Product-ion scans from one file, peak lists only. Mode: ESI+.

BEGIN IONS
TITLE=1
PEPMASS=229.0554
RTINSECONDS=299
227.0594 32
229.0559 100
END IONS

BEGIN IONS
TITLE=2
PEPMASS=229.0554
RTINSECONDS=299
150.9518 88
165.0068 90
199.0538 100
END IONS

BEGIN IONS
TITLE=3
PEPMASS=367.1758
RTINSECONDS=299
79.0216 19
241.0755 20
249.1120 21
251.0908 75
259.0852 20
271.0961 22
285.1125 30
287.1271 71
289.1061 22
331.1169 100
349.1283 67
367.1780 83
END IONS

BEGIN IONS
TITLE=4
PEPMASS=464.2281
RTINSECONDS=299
377.1596 53
378.1621 14
395.1696 31
396.1734 7
417.1523 29
464.2281 100
END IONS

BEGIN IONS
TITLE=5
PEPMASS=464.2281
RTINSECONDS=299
70.0656 23
92.0282 16
464.2270 100
END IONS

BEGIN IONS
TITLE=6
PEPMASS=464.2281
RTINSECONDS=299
70.0656 22
464.2267 100
END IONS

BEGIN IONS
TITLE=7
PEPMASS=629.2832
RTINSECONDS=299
629.2836 100
END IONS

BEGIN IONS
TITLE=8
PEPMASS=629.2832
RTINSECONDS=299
629.4329 100
END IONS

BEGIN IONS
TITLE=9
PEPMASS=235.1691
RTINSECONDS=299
224.0810 15
235.1691 100
END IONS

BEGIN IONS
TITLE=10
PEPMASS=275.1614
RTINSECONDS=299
275.1617 100
END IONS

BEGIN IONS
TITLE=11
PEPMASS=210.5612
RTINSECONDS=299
162.9734 22
163.0389 7
167.0130 21
169.9771 4
171.9931 15
173.0304 5
175.9831 5
176.0089 100
177.0065 19
178.9458 11
180.0446 11
180.9840 4
181.0147 3
181.1225 7
182.0228 12
182.9854 11
184.0186 4
184.9856 4
185.0057 5
186.9563 10
187.0014 3
190.9808 5
191.9777 44
194.1178 5
194.9905 5
195.0655 7
195.0878 10
195.9488 24
195.9936 5
196.0169 7
199.9881 33
204.0004 98
205.0042 5
205.9963 4
208.0395 9
208.9805 12
END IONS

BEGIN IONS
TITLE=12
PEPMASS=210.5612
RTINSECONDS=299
79.0212 10
159.0064 59
168.9912 14
186.9276 10
187.0012 100
187.9604 11
END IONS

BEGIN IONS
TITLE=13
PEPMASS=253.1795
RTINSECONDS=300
253.1795 100
END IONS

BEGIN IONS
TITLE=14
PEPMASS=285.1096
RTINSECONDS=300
285.1095 100
END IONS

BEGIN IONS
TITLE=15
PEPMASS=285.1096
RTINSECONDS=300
92.0274 25
285.1101 100
END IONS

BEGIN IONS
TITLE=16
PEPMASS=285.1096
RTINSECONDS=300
92.0299 100
285.1098 32
END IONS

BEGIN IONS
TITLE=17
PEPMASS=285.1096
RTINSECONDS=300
285.1092 100
END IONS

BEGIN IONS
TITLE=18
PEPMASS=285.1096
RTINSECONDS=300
285.1097 100
END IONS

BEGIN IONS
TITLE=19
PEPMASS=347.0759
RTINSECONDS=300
332.0519 44
347.0746 100
END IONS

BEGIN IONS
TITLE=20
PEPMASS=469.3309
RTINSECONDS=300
92.0258 84
469.3296 100
END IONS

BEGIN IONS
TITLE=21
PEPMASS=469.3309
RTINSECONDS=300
469.3289 100
END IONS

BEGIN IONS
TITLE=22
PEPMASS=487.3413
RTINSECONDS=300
487.3421 100
END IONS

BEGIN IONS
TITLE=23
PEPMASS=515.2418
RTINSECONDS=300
469.3316 100
470.3349 30
471.3388 5
473.2216 5
476.2338 6
476.7361 3
515.2423 21
END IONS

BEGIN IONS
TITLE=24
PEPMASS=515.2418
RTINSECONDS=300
92.0292 40
219.0177 35
237.0281 44
279.0386 99
287.2003 34
293.0534 33
423.0788 34
434.2159 100
434.7188 31
END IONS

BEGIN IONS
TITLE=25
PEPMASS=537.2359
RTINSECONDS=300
309.1179 7
310.1215 1
387.1317 5
423.3257 24
424.3289 9
441.3365 11
442.3393 3
469.3316 100
470.3349 30
471.1714 7
471.3388 5
472.1745 2
476.2338 6
476.7361 3
515.2423 21
516.2447 4
518.7437 10
519.7457 3
528.3678 4
529.3729 1
537.2372 48
END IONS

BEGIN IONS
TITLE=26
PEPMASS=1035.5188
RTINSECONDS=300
387.1317 5
423.3257 24
424.3289 9
441.3365 11
469.3316 100
470.3349 30
471.3388 5
476.2338 6
498.2296 10
515.2423 21
518.7437 10
528.3678 4
537.2372 48
537.7389 27
538.2393 10
547.3449 4
554.7505 5
565.3561 7
576.2441 41
577.2454 11
613.2543 5
615.2513 12
616.2524 4
633.4003 6
777.4431 5
795.4532 12
796.4589 6
957.5063 21
958.5094 10
974.5323 62
975.5352 35
976.5444 10
979.4877 35
980.4916 21
981.4957 5
1035.5188 23
END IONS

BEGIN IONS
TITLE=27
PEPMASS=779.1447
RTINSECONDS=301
265.0509 11
448.0568 12
449.0597 3
450.0768 7
453.0595 4
468.5696 9
480.2237 20
481.2289 5
487.0637 12
488.0668 4
779.1447 100
END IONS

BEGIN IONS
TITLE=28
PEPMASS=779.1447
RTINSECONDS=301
85.0286 8
92.0281 22
153.0181 11
183.0282 8
257.0447 32
286.0465 31
287.0545 100
303.0496 16
313.0345 16
331.0454 29
332.0520 26
343.0439 13
617.0905 97
END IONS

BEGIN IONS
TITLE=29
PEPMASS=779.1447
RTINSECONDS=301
257.0445 17
286.0465 22
287.0542 74
303.0482 10
313.0329 20
317.0641 14
331.0433 19
332.0524 21
343.0440 12
617.0912 100
END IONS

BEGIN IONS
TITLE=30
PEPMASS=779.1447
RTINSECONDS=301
92.0271 29
257.0451 40
287.0551 54
617.0930 100
END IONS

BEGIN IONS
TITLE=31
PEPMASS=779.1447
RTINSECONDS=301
92.0255 31
257.0437 70
287.0553 44
303.0485 23
343.0443 24
617.0896 100
END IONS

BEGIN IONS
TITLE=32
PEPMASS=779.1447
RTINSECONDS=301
257.0443 63
287.0551 60
303.0497 27
343.0446 33
617.0936 100
END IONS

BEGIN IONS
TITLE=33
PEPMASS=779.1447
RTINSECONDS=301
92.0276 50
257.0426 55
287.0543 58
617.0878 100
END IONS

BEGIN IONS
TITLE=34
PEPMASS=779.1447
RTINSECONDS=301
257.0442 92
617.0866 100
END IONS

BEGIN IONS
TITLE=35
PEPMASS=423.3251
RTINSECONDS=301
387.1317 19
423.3257 100
END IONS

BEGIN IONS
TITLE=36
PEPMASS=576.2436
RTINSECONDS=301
387.1317 5
423.3257 24
424.3289 9
441.3365 11
442.3393 3
469.3316 100
470.3349 30
471.3388 5
476.2338 6
476.7361 3
498.2296 10
499.2326 2
518.7437 10
519.7457 3
528.3678 4
529.3729 1
537.2372 48
538.2393 10
547.3449 4
565.3561 7
566.3595 2
576.2441 41
END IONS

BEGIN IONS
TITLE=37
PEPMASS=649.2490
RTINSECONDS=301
649.2505 100
END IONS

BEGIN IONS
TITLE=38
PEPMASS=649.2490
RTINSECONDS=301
251.1025 100
END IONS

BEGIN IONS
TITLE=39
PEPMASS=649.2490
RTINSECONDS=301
251.1018 100
END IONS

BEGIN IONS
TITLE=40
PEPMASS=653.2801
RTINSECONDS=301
277.0807 100
END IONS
